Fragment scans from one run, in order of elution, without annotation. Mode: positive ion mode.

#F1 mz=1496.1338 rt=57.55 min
720.7089=0.406 721.7596=0.708 722.7097=0.304 746.6534=0.306 747.7226=0.797 748.7255=1.000 749.7204=0.765 750.7457=0.318 761.8461=0.145 763.7883=0.166 774.7056=0.275 775.7369=0.487 776.7834=0.259 1437.2520=0.147

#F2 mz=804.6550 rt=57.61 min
95.0852=0.046 102.0544=0.040 120.9662=0.036 146.9819=0.090 184.0733=1.000 185.0770=0.194 186.0778=0.159 187.0813=0.042 265.2531=0.043 341.3050=0.046 605.5511=0.449 627.5320=0.041 649.5173=0.193 745.5170=0.068

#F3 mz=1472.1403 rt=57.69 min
354.2560=0.231 628.8038=0.397 629.7673=0.263 710.6360=0.298 723.8611=0.236 732.7476=0.171 746.7084=0.330 748.9082=0.176 750.8033=0.513 763.9105=0.213 766.7301=0.250 769.7457=0.909 770.7822=1.000 796.7704=0.328

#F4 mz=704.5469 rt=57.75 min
183.9954=0.023 339.3084=0.174 340.3146=0.280 341.3081=0.155 364.2856=0.731 365.2725=1.000 366.2599=0.534 390.3054=0.052 391.2797=0.089 392.2889=0.051 563.6146=0.029 685.6558=0.104 686.6236=0.302

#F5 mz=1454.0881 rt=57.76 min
339.3845=0.035 364.2982=0.292 389.3522=0.181 390.2925=0.032 512.4043=0.021 561.6643=0.054 611.6719=0.096 702.6283=0.324 734.7896=0.043 751.7366=0.075 752.6652=1.000 924.8496=0.143 974.8260=0.150

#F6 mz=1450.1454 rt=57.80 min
385.4224=0.020 604.6453=0.021 724.6216=0.021 746.6976=0.788 747.7443=1.000 748.7188=0.881 929.9602=0.020

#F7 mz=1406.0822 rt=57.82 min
339.2834=0.165 340.2975=0.112 364.2590=0.445 365.2545=0.211 561.5547=0.126 562.5936=0.161 563.6021=0.069 685.6113=0.054 702.5936=0.676 703.6313=1.000 704.6166=0.560 924.8470=0.104 925.8695=0.244 926.8550=0.293

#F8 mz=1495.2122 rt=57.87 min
98.9840=0.039 124.9999=0.117 184.0734=1.000 185.0771=0.169 186.0778=0.056

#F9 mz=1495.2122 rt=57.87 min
746.7673=0.450 747.7552=1.000 748.7485=0.949 749.7390=0.397 760.7886=0.074 761.7739=0.158 762.7772=0.137 763.8015=0.062 929.8994=0.023 930.8345=0.070 931.7850=0.086 932.8094=0.056 1436.2705=0.068

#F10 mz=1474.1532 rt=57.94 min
365.2894=0.147 630.7349=0.376 631.7619=0.264 690.7482=0.113 704.7526=0.246 746.5659=0.205 770.8152=0.198 771.6979=1.000 772.7192=0.396 871.6571=0.101 896.9128=0.109 993.8673=0.110 1191.2632=0.144 1413.1411=0.220

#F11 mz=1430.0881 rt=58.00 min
339.3198=0.255 340.2856=0.081 364.2838=0.262 390.3326=0.483 391.3135=0.158 561.5891=0.078 587.6183=0.128 588.6263=0.121 702.6378=0.608 703.6619=0.438 728.6458=1.000 729.6636=0.887 950.9966=0.248 951.9127=0.457

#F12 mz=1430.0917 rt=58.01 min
339.3296=0.192 364.3040=0.187 390.3212=0.354 462.3761=0.039 561.6073=0.088 587.6220=0.135 684.6730=0.034 702.0161=0.056 702.6626=0.547 710.6586=0.043 726.7504=0.026 728.5881=1.000 729.2334=0.021 950.8672=0.431

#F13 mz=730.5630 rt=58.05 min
184.0735=0.710 265.2548=0.030 292.2999=0.048 293.3054=0.048 294.3078=0.027 339.2898=0.618 340.2932=1.000 341.2959=0.608 390.2779=0.108 391.2811=0.150 392.2836=0.097 712.5563=0.029 730.5607=0.044

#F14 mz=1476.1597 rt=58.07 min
720.7042=0.138 732.7554=0.754 744.7236=1.000 746.7563=0.775 747.6578=0.187 758.7574=0.299 772.8441=0.638 773.7841=0.418 774.6559=0.408 865.5321=0.132 886.7610=0.170 996.9498=0.152 1364.8762=0.148 1417.2025=0.177

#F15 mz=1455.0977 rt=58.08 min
339.2869=0.113 364.2748=0.031 390.3032=0.333 462.3204=0.026 587.5845=0.146 613.6588=0.113 702.7156=0.034 704.6700=0.026 710.6497=0.044 728.5989=1.000 752.6799=0.075 753.6664=0.097 754.6458=0.226 976.8159=0.281

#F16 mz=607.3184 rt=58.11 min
223.0521=0.178 224.0556=0.117 241.0627=0.086 279.1146=0.719 280.1180=0.774 281.1201=0.254 297.1252=0.142 298.1287=0.128 336.1805=0.078 343.0861=0.077 344.0900=0.092 494.1947=0.094 495.1960=0.067 607.3220=1.000

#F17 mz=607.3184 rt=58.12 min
223.0549=0.258 241.0469=0.370 242.0576=0.237 279.1247=1.000 280.1328=0.965 281.1433=0.255 297.1044=0.362 298.1294=0.357 335.2267=0.248 336.2412=0.370 494.2899=0.688 495.2912=0.359 550.3631=0.712 551.3514=0.519

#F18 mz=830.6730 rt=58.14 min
183.9525=0.664 184.9110=0.043 631.6633=0.666 645.6141=0.819 647.7418=0.090 689.7350=0.271 707.5845=0.041 748.6698=0.043 771.5356=1.000 772.6435=0.184 787.6722=0.113 812.0894=0.051 812.7802=0.255 813.5890=0.059

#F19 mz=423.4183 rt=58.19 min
333.4121=0.026 349.4229=0.125 369.4450=1.000

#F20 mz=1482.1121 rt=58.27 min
720.6129=1.000 721.6753=0.084 729.6276=0.141 734.7318=0.223 735.7476=0.157 736.8296=0.130 746.7551=0.119 747.8354=0.406 748.7010=0.261 753.8098=0.171 762.6917=0.741 763.7135=0.085 776.8132=0.109 1423.2261=0.088

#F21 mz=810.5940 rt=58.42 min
146.9821=1.000 184.0736=0.792 265.2532=0.020 467.2544=0.048 605.5519=0.445 606.5546=0.140 627.5331=0.705 628.5366=0.213 751.5259=0.234 752.5297=0.074 810.5995=0.091

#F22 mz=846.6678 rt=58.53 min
184.0321=0.180 661.7290=0.232 705.8182=0.070 723.6098=0.027 786.7795=0.092 787.7116=0.591 788.7523=1.000 828.8935=0.032

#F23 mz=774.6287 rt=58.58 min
184.0609=0.782 185.0647=0.141 186.0636=0.027 414.3730=0.089 481.3375=0.041 633.6952=0.171 651.6959=0.073 731.6751=1.000

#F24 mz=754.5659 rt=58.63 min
361.3481=0.050 362.3408=0.084 363.3377=0.046 390.3461=0.061 392.3882=0.230 393.3834=0.315 394.3646=0.158 418.3582=0.022 613.6849=1.000 735.6993=0.026 736.6758=0.101

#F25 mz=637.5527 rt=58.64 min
171.0473=0.024 173.0845=0.023 185.1184=0.024 199.0362=0.023 213.1297=0.026 289.2712=0.046 305.2544=0.063 307.2613=1.000 311.2062=0.054 329.3480=0.023 563.7186=0.026 581.2850=0.217 601.6199=0.030 619.5784=0.229

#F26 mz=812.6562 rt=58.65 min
184.0527=0.069 627.7571=0.027 628.7214=0.146 629.7001=0.042 752.6014=1.000 753.5052=0.259

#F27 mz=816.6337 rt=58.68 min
184.0059=1.000 185.0013=0.261 186.0058=0.090 369.2999=0.030 693.5125=0.050 757.6553=0.196 773.6188=0.160

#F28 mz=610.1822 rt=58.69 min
147.0659=0.048 149.0451=0.133 221.0848=0.323 239.0955=0.091 266.9995=0.117 281.0517=0.201 285.0102=0.199 299.0621=0.129 326.9664=0.027 344.9772=0.035 355.0704=1.000 400.9850=0.153 415.0376=0.104 418.9956=0.045

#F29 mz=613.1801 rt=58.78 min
149.0449=0.237 221.0845=0.346 222.0848=0.210 223.0809=0.213 282.0518=0.163 283.0479=0.183 285.0095=0.169 286.0100=0.172 287.0071=0.198 355.0699=0.447 356.0705=0.809 357.0678=1.000 358.0683=0.891 403.9831=0.165

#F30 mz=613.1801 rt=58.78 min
221.0453=0.041 222.0289=0.038 282.0417=0.033 283.1175=0.052 284.0401=0.031 355.0938=0.353 356.0931=0.745 357.0937=0.966 358.0822=1.000 372.1353=0.034 373.1490=0.054 374.1423=0.051 580.1925=0.118 596.0528=0.068

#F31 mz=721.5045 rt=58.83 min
184.0051=1.000 185.0425=0.236 364.3278=0.042 575.6145=0.028 576.5929=0.020 579.8286=0.029 580.6997=0.051 581.7177=0.068 597.7376=0.048 598.6624=0.037 663.6036=0.075 679.6476=0.020 703.8955=0.027 705.6625=0.039

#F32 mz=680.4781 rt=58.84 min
334.2371=0.021 535.5378=0.028 554.4714=0.032 583.5455=0.022 604.5523=0.024 619.4927=0.022 620.3735=0.025 662.1152=0.024 662.9028=0.239 663.5264=1.000 664.3141=0.070

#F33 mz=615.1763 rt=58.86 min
149.0451=0.168 221.0846=0.202 222.0852=0.179 223.0811=0.318 283.0489=0.162 284.0482=0.177 287.0070=0.174 356.0705=0.271 357.0679=0.717 358.0685=1.000 359.0660=0.607 360.0659=0.460 403.9835=0.142 404.9812=0.156

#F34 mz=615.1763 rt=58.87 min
223.1002=0.042 283.1776=0.055 284.0620=0.032 355.1521=0.096 356.1287=0.302 357.1308=0.727 358.1314=1.000 359.1320=0.690 360.1427=0.520 373.2388=0.032 374.1694=0.064 375.2613=0.031 582.3423=0.125 598.2439=0.064

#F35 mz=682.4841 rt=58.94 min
271.3000=0.051 418.3196=0.040 535.6887=0.044 558.6436=0.042 562.7693=0.082 574.0605=0.070 584.8156=0.053 611.7459=0.037 623.0932=0.045 626.6600=0.056 646.7874=0.055 651.0031=0.046 664.8417=0.312 665.6969=1.000

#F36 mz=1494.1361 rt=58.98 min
605.6440=0.664 606.6553=1.000 607.6345=0.488 744.9562=0.021 746.6274=0.465 747.6707=0.606 748.6523=0.298 788.7922=0.026

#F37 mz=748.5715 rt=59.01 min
184.0195=0.113 185.0187=0.028 605.7026=0.088 606.6927=0.129 607.6570=1.000

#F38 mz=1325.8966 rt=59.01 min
130.0573=0.048 257.1389=0.048 264.7694=0.044 383.1266=0.060 439.2035=0.066 465.1896=0.051 495.2651=0.933 551.3265=1.000 605.5306=0.054 607.3906=0.359 663.4454=0.091 1027.7396=0.050 1197.5789=0.044 1255.3848=0.048

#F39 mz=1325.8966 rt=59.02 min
383.1522=0.020 439.2187=0.068 495.3013=0.271 551.3634=0.257 607.4255=0.335 663.5139=1.000

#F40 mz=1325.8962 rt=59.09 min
439.2970=0.079 440.2557=0.055 495.3513=0.230 496.3365=0.218 497.3444=0.132 551.4298=0.162 552.4149=0.201 553.4484=0.080 607.4755=0.187 608.5043=0.328 609.5735=0.131 663.5764=0.488 664.5615=1.000 665.6083=0.522

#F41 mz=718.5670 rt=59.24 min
184.0058=0.667 339.3045=0.186 340.3081=0.237 341.2923=0.129 364.2760=0.156 365.2901=0.201 378.3035=0.730 379.2792=1.000 380.2800=0.483 392.3221=0.101 393.3212=0.126 577.5945=0.433 699.6234=0.127 700.6234=0.315

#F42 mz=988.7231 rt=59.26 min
352.2142=0.178 551.5441=0.087 646.7748=0.193 756.8709=0.096 788.9528=0.098 808.7031=0.133 826.8801=0.084 902.9800=0.101 906.8392=0.145 928.9785=0.275 945.0609=0.109 952.8198=0.114 959.4030=0.085 970.9691=1.000

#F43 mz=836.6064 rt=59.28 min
146.9820=1.000 184.0735=0.402 265.2528=0.025 293.2841=0.023 467.2538=0.052 495.2857=0.023 631.5665=0.513 632.5729=0.040 653.5480=0.962 654.5538=0.077 777.5409=0.271 778.5464=0.022 836.6181=0.096

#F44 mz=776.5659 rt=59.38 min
120.9663=0.081 145.9981=0.027 164.0087=0.206 184.0735=1.000 185.0771=0.048 307.3000=0.045 385.2742=0.069 465.2380=0.064 613.5565=0.056 635.5378=0.107 636.5413=0.033 653.5483=0.026 733.5148=0.304 734.5181=0.094

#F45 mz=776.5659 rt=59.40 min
184.0370=0.255 385.3332=0.086 392.3591=0.229 414.3594=0.090 465.3378=0.024 483.3503=0.039 577.6260=0.031 591.6974=0.106 635.6914=0.160 653.6793=0.070 732.7952=0.083 733.6422=1.000 734.3169=0.025 758.7005=0.043

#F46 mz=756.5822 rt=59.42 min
363.3397=0.185 364.3445=0.376 365.3309=0.242 366.3146=0.043 391.4488=0.057 392.4028=0.739 393.3661=1.000 394.3387=0.508 614.7221=0.024 615.6635=0.226 696.6951=0.021 697.6405=0.214 737.6942=0.078 738.6890=0.264

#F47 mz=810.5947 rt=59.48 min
146.9820=1.000 184.0735=0.592 265.2531=0.026 467.2542=0.056 605.5514=0.462 606.5540=0.086 627.5326=0.681 628.5363=0.126 751.5248=0.179 752.5287=0.036 810.6006=0.062

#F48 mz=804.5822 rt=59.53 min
184.0285=0.114 294.3410=0.034 359.2979=0.123 387.3356=0.084 392.3438=0.813 413.3710=0.346 418.3869=0.259 444.3945=0.081 446.4037=0.766 605.6648=1.000 619.7051=0.082 663.6513=0.095 760.6378=0.104 786.6696=0.233

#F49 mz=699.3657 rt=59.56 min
280.3376=0.030 305.2702=0.209 307.3191=0.092 321.7364=0.025 323.3393=1.000 324.3528=0.480 325.3560=0.469 340.0363=0.197 341.0774=0.154 342.0026=0.221 679.7676=0.043 680.8523=0.076 681.7778=0.239 682.5074=1.000

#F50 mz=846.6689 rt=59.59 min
184.0124=0.119 564.3326=0.022 660.9210=0.049 661.7305=1.000 663.6511=0.027 704.7423=0.030 705.7300=0.591 723.6714=0.021 786.6717=0.074 787.7152=0.464 788.7064=0.123 802.6505=0.033 803.6731=0.167 828.8948=0.035

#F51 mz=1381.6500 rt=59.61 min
568.7699=0.098 589.6840=0.077 786.7817=0.060 797.7944=0.061 810.8732=0.062 814.8483=1.000 815.6853=0.375 818.8389=0.129 824.9957=0.069 853.9923=0.067 1079.2288=0.071 1316.2168=0.077 1346.4684=0.064 1364.2233=0.135

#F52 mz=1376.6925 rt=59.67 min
645.8687=0.524 766.7930=0.417 767.6719=0.329 810.8989=0.588 811.8319=0.423 850.8470=0.806 919.0316=0.218 1010.8282=0.404 1016.2596=0.199 1177.3729=0.310 1276.0970=0.421 1331.2427=0.235 1358.0126=0.368 1359.0427=1.000

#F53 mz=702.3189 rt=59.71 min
339.2822=0.264 364.2686=1.000 390.3674=0.033 392.3591=0.048 684.5901=0.156

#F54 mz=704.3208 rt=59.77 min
184.0513=0.864 185.0175=0.098 339.3554=0.275 340.3524=0.241 341.3742=0.154 364.2842=0.858 365.3411=1.000 366.3191=0.458 378.3816=0.124 392.4326=0.402 563.6584=0.853 644.8124=0.056 685.7446=0.338 686.7125=0.560

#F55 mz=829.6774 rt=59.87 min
183.9715=1.000 629.6538=0.025 630.6437=0.111 644.6829=0.031 769.6459=0.029 770.5876=0.045 786.6288=0.049 811.7440=0.347

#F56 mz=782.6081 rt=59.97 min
95.0854=0.060 109.1011=0.040 146.9820=1.000 184.0735=0.589 390.3087=0.062 391.3150=0.058 392.3243=0.043 417.3372=0.048 418.3403=0.098 419.3437=0.076 577.5062=0.219 577.5801=0.121 599.4946=0.291 723.5327=0.289

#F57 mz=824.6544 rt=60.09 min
183.9581=0.923 184.9443=0.078 185.9691=0.024 625.5779=0.058 639.7322=0.040 641.5864=0.156 681.6645=0.074 682.7339=0.147 683.6483=1.000 764.6760=0.038 765.6357=0.912 766.6636=0.028 781.6614=0.038

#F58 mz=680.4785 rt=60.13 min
279.2332=0.062 311.3794=0.067 424.4466=0.064 557.6075=0.055 561.6489=0.165 610.3926=0.076 620.3934=0.125 622.5629=0.137 624.6277=0.183 644.7289=0.090 651.1575=0.074 662.6093=1.000 663.6356=0.373 664.5684=0.054

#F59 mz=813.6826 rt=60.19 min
183.9793=1.000 207.8958=0.083 606.6056=0.038 627.6010=0.054 628.5996=0.343 629.6418=0.047 715.6243=0.052 726.5285=0.052 752.6454=0.047 753.6008=0.329 754.5888=0.113 755.5858=0.044 771.6671=0.083 795.7864=0.063

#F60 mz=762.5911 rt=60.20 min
184.0168=1.000 184.9724=0.160 185.9917=0.032 294.2938=0.125 615.6703=0.024 616.6367=0.021 621.6909=0.029 637.6412=0.069 638.6458=0.081 663.5184=0.075

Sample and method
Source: Homo sapiens
MS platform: LTQ Orbitrap Velos
Material: Calu-3 2B4 cells
Time: 12 hours
Method: lipidomics, positive mode
Treatment: icMERS-CoV infection
Dataset: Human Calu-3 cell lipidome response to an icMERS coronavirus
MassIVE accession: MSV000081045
